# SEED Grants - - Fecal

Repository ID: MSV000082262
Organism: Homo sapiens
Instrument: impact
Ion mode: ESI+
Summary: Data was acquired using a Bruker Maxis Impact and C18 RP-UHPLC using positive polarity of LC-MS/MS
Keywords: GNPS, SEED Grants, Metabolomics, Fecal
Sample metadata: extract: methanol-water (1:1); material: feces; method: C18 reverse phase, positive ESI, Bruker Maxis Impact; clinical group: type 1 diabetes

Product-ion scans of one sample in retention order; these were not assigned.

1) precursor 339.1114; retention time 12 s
105.033,202 163.075,107 198.999,56 215.024,44 240.951,39 258.965,295 294.921,38 295.919,52
299.905,36 308.910,83 337.061,70 337.106,999 337.204,37 339.111,68

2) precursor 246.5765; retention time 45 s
110.059,751 114.066,158 121.041,108 134.059,281 148.991,127 149.080,105 152.070,999 167.002,119
185.013,194 190.017,155 203.021,105 208.028,553 226.039,974 244.049,221

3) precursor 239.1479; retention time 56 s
105.032,257 120.080,147 121.074,111 122.085,176 132.081,114 137.107,999 151.123,213 153.105,102
163.123,125 193.134,538 195.149,436 219.096,145 221.128,111 237.160,550

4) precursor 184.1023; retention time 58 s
80.049,250 84.959,75 91.054,79 108.044,999 109.048,100 115.054,61 117.060,59 118.064,152
125.053,99 142.065,86 143.073,173 146.061,56 174.984,61 182.080,88

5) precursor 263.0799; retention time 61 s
84.044,45 132.082,50 133.080,35 144.080,93 146.058,30 159.091,115 160.099,28 162.092,28
164.105,33 171.088,32 199.064,30 217.075,65 234.954,32 261.131,999

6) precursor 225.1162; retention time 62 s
86.095,63 105.034,61 107.049,311 114.090,121 121.075,237 124.074,109 126.054,66 136.075,83
161.107,999 162.111,91 174.985,69 184.968,63 207.112,260 223.143,83

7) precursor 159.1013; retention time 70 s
79.054,66 81.069,64 91.053,75 95.086,55 97.064,300 115.054,207 117.067,294 125.004,67
128.061,54 132.082,48 142.064,51 143.072,383 144.080,999 155.059,172

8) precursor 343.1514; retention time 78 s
84.081,103 105.033,999 139.040,107 144.081,485 161.106,86 163.076,880 164.078,127 183.098,101
185.047,82 203.060,82 229.041,82 247.047,94 258.028,96 341.153,127

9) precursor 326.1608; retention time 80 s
107.048,164 160.061,216 180.112,265 198.125,148 202.108,228 220.119,999 232.028,140 233.035,406
246.043,318 261.030,251 279.995,508 295.019,239 308.027,241 326.165,200

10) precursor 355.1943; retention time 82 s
147.047,84 190.123,102 206.118,220 207.110,145 208.130,256 215.022,87 218.116,125 236.126,999
237.128,188 295.174,407 296.146,256 353.175,107 353.204,120 355.192,547

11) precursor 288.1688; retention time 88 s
107.048,119 121.076,321 123.044,200 137.059,999 138.063,92 139.038,386 147.043,108 161.061,67
189.055,66 203.060,68 217.079,58 220.027,64 228.108,58 286.154,120

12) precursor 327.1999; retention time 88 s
139.038,266 180.112,999 198.123,426 220.120,641 233.035,908 243.145,598 246.043,532 261.029,572
264.001,370 279.995,965 295.019,335 308.027,381 325.176,441 327.195,259

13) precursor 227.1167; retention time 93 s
105.033,143 107.048,999 121.075,887 134.059,89 144.044,135 149.058,99 162.054,530 174.983,141
181.143,133 184.968,110 210.042,124 210.076,94 220.027,100 227.117,98

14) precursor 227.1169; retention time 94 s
105.033,133 107.049,999 116.050,83 121.075,739 126.054,129 134.059,111 144.044,89 149.060,116
162.054,569 174.986,125 181.141,110 192.034,95 210.042,132 220.028,81

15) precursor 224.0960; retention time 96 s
107.048,418 116.049,100 121.075,290 126.055,162 134.060,152 144.043,205 162.055,999 174.983,219
184.969,275 192.030,129 210.042,234 215.057,77 220.028,147 221.045,82

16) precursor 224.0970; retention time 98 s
107.049,644 116.047,195 121.075,274 126.054,150 134.060,137 144.044,266 162.055,999 174.984,252
184.969,272 192.033,168 202.014,139 210.044,198 215.062,137 220.025,196

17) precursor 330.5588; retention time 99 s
105.033,233 149.059,999 162.054,992 163.058,98 210.043,114 220.027,164 238.038,168 254.031,107
256.048,183 264.017,204 282.027,578 283.030,82 300.037,109 328.132,189

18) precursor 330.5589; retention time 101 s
105.033,268 111.026,102 149.059,999 162.054,802 163.058,95 210.043,83 220.027,100 238.037,161
254.032,80 256.048,157 264.017,175 282.028,518 300.037,95 328.131,342

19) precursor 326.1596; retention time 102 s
107.049,169 111.025,120 112.076,50 148.061,314 162.054,237 168.047,50 207.111,288 220.118,999
221.122,91 225.122,50 256.049,66 264.018,64 282.028,149 326.162,163

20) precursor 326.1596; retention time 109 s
107.048,171 111.026,80 136.061,40 140.052,35 142.067,36 148.061,346 168.048,28 189.101,25
202.107,27 207.113,180 220.118,999 221.122,97 225.122,26 326.161,195

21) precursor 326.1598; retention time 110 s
107.048,219 111.026,97 112.075,29 136.061,48 140.052,50 142.067,57 148.061,352 168.047,35
202.107,30 207.112,166 208.115,30 220.118,999 221.121,90 326.162,180

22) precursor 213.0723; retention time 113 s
84.959,297 95.048,124 96.067,97 105.033,999 109.075,101 123.089,78 149.059,437 154.064,82
165.099,143 165.139,87 167.073,100 168.078,145 174.983,103 193.133,135

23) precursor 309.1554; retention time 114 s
129.025,353 151.039,363 173.052,255 181.049,599 182.049,112 225.075,778 226.076,89 231.063,267
260.068,168 263.065,70 275.090,999 276.092,177 280.122,77 307.158,125

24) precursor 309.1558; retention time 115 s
129.025,402 151.038,372 173.051,242 181.048,615 182.051,93 225.074,718 226.077,101 231.065,369
242.055,109 260.065,180 275.090,999 276.093,195 280.120,69 307.162,96

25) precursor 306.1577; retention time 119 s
129.025,508 137.059,98 151.037,341 173.052,282 181.048,613 204.066,85 217.035,166 217.070,92
225.074,696 231.063,442 260.067,162 275.089,999 304.164,313 306.158,879

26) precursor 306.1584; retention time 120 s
129.025,475 151.038,300 173.050,143 181.049,795 188.045,111 217.036,123 225.075,723 231.063,315
242.057,117 260.067,171 275.091,891 276.091,115 304.160,288 306.159,999

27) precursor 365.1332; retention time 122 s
120.080,87 159.089,63 162.092,62 185.081,100 203.056,84 215.058,82 221.064,143 233.073,78
271.093,60 277.095,169 282.028,60 321.118,131 363.177,86 365.134,999

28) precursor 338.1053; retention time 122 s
105.032,169 120.078,183 134.070,181 136.073,194 164.071,200 180.077,256 197.011,172 203.064,161
217.038,213 239.099,181 294.914,303 312.920,183 336.172,270 338.105,999

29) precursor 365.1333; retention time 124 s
120.079,121 167.069,94 185.048,136 185.078,98 203.057,135 207.112,98 221.068,266 233.064,130
243.094,120 251.080,141 277.095,234 321.120,153 363.160,100 365.134,999

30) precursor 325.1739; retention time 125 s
101.058,69 107.050,88 111.025,43 140.052,69 142.066,46 148.061,218 189.101,128 207.112,999
208.114,110 220.119,251 221.121,43 225.123,72 280.163,66 325.173,692
